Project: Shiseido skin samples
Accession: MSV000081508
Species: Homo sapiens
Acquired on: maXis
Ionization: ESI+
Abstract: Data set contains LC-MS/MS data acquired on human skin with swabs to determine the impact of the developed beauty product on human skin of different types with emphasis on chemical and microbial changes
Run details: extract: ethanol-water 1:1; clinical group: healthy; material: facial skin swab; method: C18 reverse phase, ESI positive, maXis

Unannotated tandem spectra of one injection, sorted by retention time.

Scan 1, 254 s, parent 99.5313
{"peak_list": [[79.0187,999],[88.0238,545],[89.0191,145],[97.0286,359]]}

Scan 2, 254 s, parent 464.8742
{"peak_list": [[133.0843,286],[210.0773,159],[273.8167,126],[296.8417,216],[299.9001,133],[315.8529,123],[332.8694,210],[350.8717,150],[366.8649,136],[374.8207,157],[380.3734,192],[387.9962,130],[391.0038,153],[392.8201,227],[410.8479,167],[428.8610,183],[438.9785,132],[446.8579,574],[447.8586,381],[448.8624,335],[463.2744,999],[464.8710,549]]}

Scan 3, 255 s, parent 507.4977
{"peak_list": [[89.0603,155],[120.9815,110],[196.0873,232],[229.9225,132],[276.1065,102],[277.0945,149],[308.8470,121],[321.9360,138],[348.9891,131],[391.1277,115],[396.0048,153],[398.8446,103],[399.8561,102],[404.4886,108],[449.3055,121],[451.4862,119],[452.8046,127],[463.1714,136],[479.5251,143],[498.4987,713],[499.5381,126],[507.4990,999]]}

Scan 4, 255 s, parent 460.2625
{"peak_list": [[103.0763,999],[117.0935,484],[165.0951,402],[177.1107,457],[180.0753,443],[195.0350,534],[249.1721,425],[268.1604,402],[272.1517,384],[312.1616,448],[346.1111,371],[351.1237,416],[362.1518,362],[368.2065,497],[384.7972,398],[409.0203,389],[417.1838,380],[419.7802,488],[429.4614,633],[441.7448,366],[450.9841,470],[460.2613,791]]}

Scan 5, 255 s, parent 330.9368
{"peak_list": [[176.9289,333],[207.0531,229],[211.9638,395],[247.8766,295],[252.8725,302],[258.9041,232],[258.9534,253],[276.9048,448],[285.1066,219],[291.0755,291],[295.1996,229],[295.9221,260],[305.2056,253],[311.1921,520],[311.9088,257],[312.9324,999],[314.9289,337],[315.8329,219],[328.9149,260],[329.1509,312],[329.1956,257],[329.2284,288]]}

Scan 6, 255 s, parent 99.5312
{"peak_list": [[78.9960,106],[79.0175,404],[87.9799,137],[88.0242,999],[97.0294,708]]}

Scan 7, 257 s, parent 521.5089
{"peak_list": [[161.1127,100],[286.3312,110],[311.9036,102],[321.9265,135],[362.0905,112],[393.8708,111],[395.4878,177],[411.9656,99],[453.0042,157],[454.9263,126],[460.8094,107],[463.4590,131],[498.4893,360],[498.9957,175],[504.9449,112],[507.4962,999],[507.9980,258],[509.4949,99],[510.0085,123],[511.7516,98],[516.4991,135],[519.0112,270]]}

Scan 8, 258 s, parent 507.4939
{"peak_list": [[89.0608,62],[103.0764,77],[133.0856,78],[161.1135,68],[212.1355,69],[252.9346,73],[279.1225,75],[330.3819,66],[349.8977,62],[361.2282,94],[363.3616,60],[367.3307,62],[395.4837,66],[447.8546,72],[455.4829,102],[461.2307,83],[466.1414,61],[498.4870,257],[504.3061,64],[505.3071,71],[505.4693,65],[507.4952,999]]}

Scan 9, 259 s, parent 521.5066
{"peak_list": [[104.0753,64],[233.1499,63],[275.8626,79],[295.3235,66],[322.8876,134],[395.4789,93],[433.9383,66],[442.4858,73],[449.5104,83],[454.9333,87],[465.2956,71],[474.5321,63],[484.2936,78],[496.8027,71],[498.4911,465],[499.0560,73],[503.0746,70],[507.4940,999],[507.9944,185],[516.4992,93],[517.0306,69],[519.0121,137]]}

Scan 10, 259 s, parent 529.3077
{"peak_list": [[103.0760,88],[117.0917,95],[147.1042,139],[191.0591,80],[290.9628,111],[330.8427,78],[362.8358,94],[380.7891,83],[393.8391,81],[441.8913,77],[442.4751,82],[446.1471,111],[452.8044,72],[466.2130,86],[498.4856,174],[507.4854,260],[507.9883,96],[509.9896,149],[526.3088,99],[526.7985,165],[526.8329,230],[529.3082,999]]}

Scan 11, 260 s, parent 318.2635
{"peak_list": [[199.1380,37],[199.1696,999],[200.1742,126],[207.1232,25],[212.9257,44],[223.9261,32],[225.1167,37],[230.9320,46],[241.9378,36],[250.1178,34],[258.1795,36],[269.9142,36],[276.9312,24],[280.1521,33],[282.0238,34],[287.1162,43],[287.9272,25],[294.6801,36],[307.9036,53],[314.9361,25],[316.1370,33],[318.2651,789]]}

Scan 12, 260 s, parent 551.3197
{"peak_list": [[103.0748,167],[147.0996,156],[168.1049,97],[177.1155,107],[179.0383,146],[212.1152,118],[223.0557,116],[226.0637,107],[255.9115,95],[377.8716,95],[390.8488,106],[396.8502,103],[399.8607,115],[419.8144,95],[435.1337,96],[467.1870,109],[472.2025,101],[530.3665,109],[548.3173,173],[549.0908,103],[549.3137,230],[551.3206,999]]}

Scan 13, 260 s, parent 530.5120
{"peak_list": [[103.0748,275],[109.0654,278],[196.9125,351],[220.0914,314],[232.9317,268],[262.9137,291],[294.8820,298],[327.1982,311],[348.1794,361],[349.1949,294],[364.0720,480],[433.8599,281],[441.1856,284],[456.0935,291],[489.4559,324],[500.5662,446],[507.4981,999],[510.7096,298],[513.1465,377],[519.1167,361],[525.9882,324],[528.9697,331]]}

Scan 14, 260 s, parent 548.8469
{"peak_list": [[89.0923,696],[104.0788,734],[144.0769,916],[147.1017,802],[151.9840,674],[177.1052,711],[224.1242,885],[254.8788,954],[261.1448,764],[268.0748,726],[272.8935,795],[294.9904,825],[370.7968,726],[371.1270,999],[375.8295,659],[393.8647,991],[397.9067,711],[399.8706,840],[509.4596,954],[529.3061,659],[537.7803,870],[548.8473,961]]}

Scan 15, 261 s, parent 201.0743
{"peak_list": [[85.0373,74],[126.9297,59],[159.9668,81],[163.0275,96],[178.9441,193],[182.9714,55],[184.0614,114],[201.0723,999]]}

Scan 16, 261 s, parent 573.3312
{"peak_list": [[101.0616,104],[133.0890,227],[147.1033,104],[163.1122,96],[165.0994,106],[189.1127,108],[192.0769,98],[210.1106,121],[251.0715,117],[251.0928,100],[271.9203,150],[277.1092,112],[302.9043,108],[359.2278,100],[393.8211,101],[394.2168,102],[458.7655,146],[496.2804,116],[534.7403,141],[570.3235,159],[570.8817,107],[573.3320,999]]}

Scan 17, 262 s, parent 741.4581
{"peak_list": [[117.0514,102],[179.1033,75],[251.0807,68],[291.1588,62],[314.3056,69],[331.1196,64],[348.7230,70],[362.1519,62],[430.8513,99],[452.8213,77],[478.3350,106],[498.9988,63],[538.2241,73],[543.7545,101],[553.9463,126],[568.1066,63],[593.9473,82],[664.5394,77],[671.2346,115],[688.2144,78],[718.0832,77],[741.4646,999]]}

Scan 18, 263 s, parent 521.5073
{"peak_list": [[134.9859,127],[162.0668,110],[228.9099,184],[262.9100,111],[264.9211,133],[321.9362,126],[374.7783,112],[376.9877,115],[388.4795,128],[395.4809,180],[419.8373,153],[431.1838,133],[433.9502,193],[451.4932,159],[454.9328,134],[480.4769,144],[498.4850,176],[498.5131,168],[498.9933,157],[507.4947,999],[507.9957,514],[517.0023,276]]}

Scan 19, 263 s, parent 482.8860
{"peak_list": [[117.0936,280],[157.0832,255],[301.8972,304],[306.8744,277],[310.9046,239],[341.8492,266],[350.8742,348],[365.4382,274],[368.8823,242],[370.8052,242],[375.8212,301],[384.1297,282],[392.8188,304],[396.8440,282],[410.8281,394],[412.8289,434],[428.8468,999],[440.2297,242],[446.8756,290],[447.8678,304],[464.8833,342],[482.8896,388]]}

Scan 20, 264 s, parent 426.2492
{"peak_list": [[89.1193,982],[101.0664,517],[102.0907,460],[103.0761,999],[108.0472,437],[117.0926,551],[177.1148,585],[198.9037,505],[217.0838,454],[253.1551,568],[261.8759,721],[263.8767,732],[277.8571,522],[284.1895,556],[301.9110,505],[315.1239,624],[380.8422,778],[385.8402,437],[406.9982,471],[418.0503,545],[423.7468,454],[426.2481,795]]}

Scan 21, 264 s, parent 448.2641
{"peak_list": [[90.0550,137],[111.0769,122],[133.0526,131],[147.0997,383],[157.0764,137],[236.0847,120],[239.1204,162],[244.9152,144],[262.9224,165],[274.9975,131],[278.1403,175],[295.3225,154],[338.9176,122],[364.8498,137],[369.9208,125],[397.3464,160],[402.8542,135],[414.8800,179],[422.9698,145],[446.2695,151],[446.7570,130],[448.2650,999]]}

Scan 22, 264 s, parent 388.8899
{"peak_list": [[149.0242,594],[159.0873,405],[260.9141,405],[286.8530,275],[296.2707,344],[301.1361,304],[308.9114,282],[314.8472,550],[316.8432,579],[335.8797,373],[336.8722,503],[351.8789,604],[352.8753,912],[354.8898,304],[368.8766,615],[368.9363,297],[369.8801,322],[370.8906,376],[372.2466,355],[382.3526,293],[386.8979,344],[388.8845,999]]}

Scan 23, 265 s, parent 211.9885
{"peak_list": [[137.0597,340],[163.9597,348],[167.1134,498],[170.9628,282],[172.9689,369],[175.9405,307],[182.9375,999],[193.9416,713],[202.1077,153],[202.9496,274],[206.9869,315],[209.9530,54]]}

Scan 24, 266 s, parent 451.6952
{"peak_list": [[81.0698,320],[173.1338,379],[180.0546,270],[198.9949,261],[205.0005,272],[214.9859,286],[256.0814,399],[290.1779,370],[311.0293,348],[311.2125,272],[332.8136,289],[374.4246,286],[407.9642,272],[414.2419,306],[414.8831,303],[431.1928,317],[440.1906,999],[440.6927,517],[441.4998,306],[441.6896,328],[448.7589,517],[449.2649,452]]}

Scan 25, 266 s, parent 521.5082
{"peak_list": [[138.0608,198],[150.9659,182],[233.0031,191],[247.9305,157],[286.8669,145],[321.1721,179],[427.8410,158],[446.8599,177],[451.4963,183],[452.4893,173],[463.9821,146],[483.5312,148],[496.7904,146],[497.8130,192],[498.4923,737],[498.9966,294],[504.7821,179],[507.4964,999],[507.9933,443],[511.4971,204],[516.5054,257],[519.3183,252]]}

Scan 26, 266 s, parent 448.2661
{"peak_list": [[103.0741,180],[220.1438,104],[231.1389,151],[235.9926,125],[254.9250,129],[262.9923,141],[271.9199,352],[280.9247,133],[286.9907,145],[315.8451,140],[323.8835,131],[335.8380,113],[374.8140,152],[380.2040,144],[414.8521,113],[415.0122,115],[426.8246,167],[428.8583,130],[430.7379,126],[440.1974,138],[445.7524,141],[448.2612,999]]}

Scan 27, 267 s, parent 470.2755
{"peak_list": [[103.0728,158],[117.0911,121],[123.0096,149],[141.0921,131],[162.1059,121],[173.1007,204],[191.1747,116],[275.1627,176],[289.1780,122],[320.0341,137],[371.1467,185],[378.8169,149],[391.3217,170],[395.8539,122],[405.8814,165],[426.1506,118],[434.9316,195],[447.2674,125],[458.8261,122],[467.7893,220],[468.7640,128],[470.2757,999]]}

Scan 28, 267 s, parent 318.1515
{"peak_list": [[140.9924,185],[146.0216,157],[153.0237,152],[170.0404,157],[182.0281,157],[191.0389,264],[200.0424,729],[205.9193,233],[221.9346,167],[232.9320,145],[249.0265,152],[249.9132,210],[255.1244,153],[263.9146,150],[264.8763,152],[269.9428,257],[281.0444,185],[289.1395,171],[290.9070,171],[297.1427,187],[299.8986,351],[318.1498,999]]}

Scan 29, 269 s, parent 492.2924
{"peak_list": [[89.0579,98],[103.0752,241],[103.0944,120],[133.0907,117],[159.0687,95],[163.0842,97],[191.1284,119],[202.1170,123],[214.9213,104],[224.9248,118],[240.1144,101],[253.1626,115],[269.9240,109],[275.1479,98],[390.8980,118],[435.2573,101],[471.9256,98],[475.8093,126],[477.4950,97],[482.8155,120],[489.8044,177],[492.2917,999]]}

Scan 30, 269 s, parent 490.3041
{"peak_list": [[103.0740,999],[133.0884,285],[147.0978,335],[151.1120,302],[175.0827,282],[180.1040,279],[202.1227,332],[210.9833,315],[232.9311,398],[281.2044,375],[313.1799,302],[314.8657,302],[374.8165,378],[415.2414,309],[421.8473,282],[428.8511,465],[436.9666,335],[447.8675,279],[449.7280,319],[462.2991,355],[488.4321,355],[490.3031,421]]}

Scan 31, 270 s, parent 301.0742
{"peak_list": [[91.0555,623],[133.0837,653],[151.1545,481],[157.0830,473],[176.0258,593],[191.1288,638],[194.9097,533],[214.9009,593],[218.9924,548],[220.0528,526],[222.9236,774],[232.9301,796],[237.0793,518],[247.0824,623],[252.9002,668],[254.8698,503],[269.9167,496],[270.1791,961],[272.8939,691],[281.9165,661],[283.1791,999],[284.1862,826]]}

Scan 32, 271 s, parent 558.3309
{"peak_list": [[89.0604,46],[103.0747,263],[137.0085,57],[155.1009,80],[177.1110,48],[275.1643,62],[284.1668,49],[291.0985,60],[326.2043,62],[344.1103,62],[390.3061,55],[425.1305,58],[467.8505,70],[472.5273,40],[480.9010,53],[494.7604,42],[515.9565,55],[517.2979,46],[554.8831,52],[555.3338,80],[555.8276,142],[558.3279,999]]}

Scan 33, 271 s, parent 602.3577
{"peak_list": [[103.0784,104],[117.0898,34],[133.0842,79],[147.1005,140],[151.1601,33],[219.0737,40],[246.1440,43],[319.1845,35],[332.8040,43],[338.1106,36],[349.8970,49],[350.4047,34],[353.1817,39],[376.1830,36],[388.8831,33],[461.1385,39],[489.8134,38],[596.4446,37],[599.3484,69],[599.8867,82],[600.3771,54],[602.3555,999]]}

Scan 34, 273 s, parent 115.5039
{"peak_list": [[96.9774,697],[106.4973,999]]}

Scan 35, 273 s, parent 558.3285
{"peak_list": [[101.0263,131],[177.1036,89],[191.1241,137],[239.1547,168],[260.9735,82],[308.9691,101],[310.1358,122],[322.8031,149],[424.7545,85],[424.8018,97],[429.3715,185],[447.8106,104],[457.2728,122],[462.8117,132],[479.3065,155],[489.3177,89],[491.8877,80],[512.4643,139],[512.7632,89],[528.7961,142],[555.8284,93],[558.3325,999]]}

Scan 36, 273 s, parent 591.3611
{"peak_list": [[87.0446,449],[103.0808,912],[117.0901,454],[125.1039,782],[161.1160,695],[179.1310,483],[209.1438,999],[244.0526,512],[304.3581,473],[305.8312,439],[320.2266,483],[337.2334,526],[341.3336,463],[376.0086,473],[399.8557,550],[400.3756,415],[410.9912,459],[463.8279,463],[501.8043,488],[545.0014,488],[553.3227,410],[588.3555,439]]}

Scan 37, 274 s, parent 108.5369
{"peak_list": [[88.0215,398],[91.9023,63],[95.0341,555],[97.0294,999]]}

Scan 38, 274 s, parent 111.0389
{"peak_list": [[74.9741,310],[87.0051,320],[88.0204,572],[96.0105,576],[97.0274,999]]}

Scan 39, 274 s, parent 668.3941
{"peak_list": [[103.0736,173],[133.0862,93],[133.1062,83],[200.9909,86],[212.1392,81],[228.1478,95],[270.1610,101],[304.1202,93],[438.3435,83],[442.3108,97],[467.8323,82],[490.2705,84],[520.3376,74],[565.7766,73],[566.4286,77],[567.7801,74],[600.7129,86],[616.5707,132],[660.3639,84],[665.3844,138],[665.8981,190],[668.3973,999]]}

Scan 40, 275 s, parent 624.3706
{"peak_list": [[103.0738,107],[117.0897,122],[131.1031,99],[272.9174,97],[289.0685,98],[312.8476,142],[328.1335,127],[352.3836,108],[360.8824,94],[374.8144,100],[437.8622,100],[466.8731,106],[497.7968,98],[511.1987,107],[558.1772,124],[581.3005,138],[594.2525,104],[599.3845,142],[618.3680,106],[622.0234,179],[622.0421,180],[624.3666,999]]}

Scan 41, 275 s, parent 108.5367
{"peak_list": [[88.0224,183],[91.0288,941],[98.0123,824],[100.0325,999]]}

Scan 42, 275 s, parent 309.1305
{"peak_list": [[155.1259,8],[187.0744,22],[195.9239,32],[212.2109,23],[230.9194,17],[242.2920,35],[243.9153,21],[245.2233,20],[247.8726,23],[250.1194,11],[250.9118,22],[251.9146,42],[263.0777,42],[278.9199,59],[281.6937,16],[282.0089,37],[292.1096,43],[292.9305,25],[299.9084,48],[305.2036,27],[307.0558,39],[309.1314,999]]}

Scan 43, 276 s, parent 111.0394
{"peak_list": [[97.0288,999],[109.0391,594]]}

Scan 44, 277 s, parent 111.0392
{"peak_list": [[79.0196,178],[88.0238,894],[95.0832,203],[96.0070,339],[97.0302,999],[98.0320,316],[100.0323,549],[100.9616,92],[109.0417,344]]}

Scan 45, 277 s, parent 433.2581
{"peak_list": [[101.0605,88],[103.0701,90],[117.0950,68],[132.1092,115],[161.1187,119],[163.0302,64],[193.9095,116],[221.1466,90],[271.1506,69],[313.1835,80],[342.8426,68],[347.6579,96],[368.9222,97],[390.2666,78],[395.8497,83],[414.8476,68],[416.2252,64],[424.9735,97],[431.2608,250],[431.3474,116],[431.7453,81],[433.2579,999]]}

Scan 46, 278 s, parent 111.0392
{"peak_list": [[79.0169,258],[81.9412,181],[87.0058,229],[88.0222,999],[97.0300,775],[99.0128,272],[100.0343,217],[111.0376,249]]}

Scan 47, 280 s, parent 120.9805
{"peak_list": [[84.9597,999],[102.9710,362],[110.0172,62],[120.9827,320]]}

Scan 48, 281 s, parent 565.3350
{"peak_list": [[103.0768,98],[131.1062,25],[147.0990,26],[155.1023,25],[232.9309,27],[237.1909,27],[253.1651,25],[256.8780,28],[260.1650,32],[325.1932,33],[438.4405,27],[450.3968,30],[485.9053,26],[495.7717,25],[495.8173,33],[504.3002,31],[514.5287,31],[530.7931,35],[562.3389,68],[562.8400,82],[563.3450,69],[565.3349,999]]}

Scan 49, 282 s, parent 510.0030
{"peak_list": [[89.0597,152],[103.0756,158],[117.0887,187],[147.1049,225],[165.1113,141],[320.8826,210],[374.7831,202],[386.9754,137],[388.8265,164],[395.4737,207],[403.1730,146],[433.6794,175],[443.8900,169],[451.4969,187],[472.9473,155],[480.4932,140],[498.4988,335],[498.6003,172],[501.5185,155],[506.8053,189],[507.2910,147],[507.4923,999]]}

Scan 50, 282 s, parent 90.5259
{"peak_list": [[79.0183,296],[79.5897,56],[88.0245,999],[88.3349,25],[90.5288,106]]}

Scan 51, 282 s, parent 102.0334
{"peak_list": [[79.0187,255],[84.9578,103],[88.0233,999],[97.0280,341]]}

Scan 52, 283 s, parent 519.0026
{"peak_list": [[103.0760,180],[117.0912,122],[228.9069,78],[239.0882,82],[245.9406,82],[250.9097,96],[261.9651,103],[411.2600,78],[445.8057,90],[451.4843,79],[451.9654,86],[472.6815,94],[485.9567,91],[498.5020,200],[498.9895,108],[500.8107,81],[507.4962,999],[507.9943,325],[508.5217,111],[510.2180,110],[516.9988,95],[517.2961,100]]}

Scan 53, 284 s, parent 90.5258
{"peak_list": [[79.0179,467],[79.5169,207],[88.0231,999]]}

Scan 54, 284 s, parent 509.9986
{"peak_list": [[117.0943,313],[147.1034,322],[161.1162,218],[191.1395,167],[271.8686,142],[294.9648,197],[320.9188,179],[385.9763,148],[431.3507,151],[448.8372,155],[453.9460,170],[454.9376,175],[487.1376,139],[489.5067,189],[489.7906,147],[498.4841,551],[499.1910,154],[501.8512,185],[507.4995,999],[507.9361,356],[507.9967,171],[508.2722,297]]}

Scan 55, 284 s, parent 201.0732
{"peak_list": [[158.9765,19],[165.9443,76],[179.9417,23],[182.9443,79],[182.9857,52],[183.0916,59],[199.0929,48],[201.0751,999]]}

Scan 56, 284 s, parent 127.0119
{"peak_list": [[84.9610,555],[89.9663,999],[99.0013,712],[105.0413,600],[108.9873,633],[114.0424,692],[124.8714,72]]}

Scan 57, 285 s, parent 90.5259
{"peak_list": [[79.0194,268],[82.0178,94],[88.0229,999]]}

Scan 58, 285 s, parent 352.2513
{"peak_list": [[166.0588,46],[182.0512,38],[184.0654,132],[186.0548,31],[188.0865,35],[200.9247,30],[226.8367,31],[232.8566,42],[282.3417,53],[283.8594,51],[285.8755,56],[302.8741,65],[321.7226,32],[327.0776,55],[331.2256,42],[333.8981,44],[334.2448,32],[336.9146,35],[337.8934,32],[341.7848,51],[350.1763,34],[352.2492,999]]}

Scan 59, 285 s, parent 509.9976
{"peak_list": [[80.0546,160],[103.0739,120],[104.0767,122],[133.0888,130],[173.0925,162],[205.9848,141],[233.1335,135],[278.1435,151],[329.8779,139],[365.1266,114],[415.2902,107],[451.4875,293],[452.4898,110],[454.9305,130],[462.7980,209],[470.7978,143],[498.4910,314],[498.9844,109],[503.3673,154],[507.4973,999],[507.9857,198],[508.2943,124]]}

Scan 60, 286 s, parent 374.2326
{"peak_list": [[111.1157,128],[123.1172,113],[133.0880,147],[202.1053,132],[216.1038,32],[247.9545,107],[259.0422,60],[259.0640,90],[270.2378,138],[273.1931,133],[282.3469,203],[297.8951,133],[318.8649,152],[327.8695,105],[331.0153,162],[337.9176,140],[341.2321,93],[349.8464,135],[354.1667,140],[354.8845,112],[358.1801,299],[374.2317,999]]}

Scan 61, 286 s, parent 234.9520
{"peak_list": [[131.0019,481],[167.0185,523],[173.9406,632],[179.1061,488],[190.0729,403],[192.9449,686],[192.9852,999],[193.9426,632],[202.9535,193],[211.9566,734],[219.9368,650],[223.0839,512],[234.9495,951]]}

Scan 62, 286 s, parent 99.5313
{"peak_list": [[79.0176,999],[81.0155,214],[84.0205,98],[88.0230,687],[88.0900,33],[92.1174,104],[97.0283,433]]}

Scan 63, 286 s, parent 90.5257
{"peak_list": [[82.0230,198],[88.0232,999]]}
